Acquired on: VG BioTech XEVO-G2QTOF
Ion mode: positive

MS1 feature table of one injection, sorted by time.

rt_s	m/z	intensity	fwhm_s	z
35	117.935	2.6e2	4	-
36	163.940	2.2e2	6	-
36	97.966	1.5e2	2	-
36	182.981	2.7e2	2	-
36	113.964	3.6e2	8	-
37	146.936	1.4e2	2	-
37	145.930	2.1e2	4	-
37	97.969	1.2e2	6	-
37	258.890	1.4e2	3	-
40	156.967	1.8e2	3	-
40	131.967	1.6e2	3	-
41	142.959	1.3e2	2	-
41	187.956	1.1e2	4	-
41	184.986	2.2e2	3	-
41	163.942	1.4e2	2	-
41	199.988	1.2e2	2	-
43	83.038	1.6e2	5	-
43	100.023	1.5e2	3	-
44	83.535	1.2e2	3	-
56	225.017	3.0e2	6	-
56	233.982	2.5e2	12	-
56	157.044	2.3e2	8	-
56	144.102	2.0e2	4	-
56	186.079	1.5e2	8	-
57	150.078	2.9e2	11	-
57	101.023	2.8e2	6	-
57	185.128	2.1e2	5	-
57	276.993	1.8e2	5	-
57	494.014	1.3e2	11	-
58	130.086	2.7e2	4	-
58	664.096	2.5e2	4	-
58	128.072	2.4e2	4	-
58	168.989	2.2e2	8	-
58	102.094	1.6e2	3	-
58	140.994	1.6e2	4	-
58	116.036	1.3e2	9	-
58	113.000	1.2e2	13	-
58	429.931	1.1e2	11	-
58	388.173	1.1e2	7	-
59	161.043	2.6e2	11	-
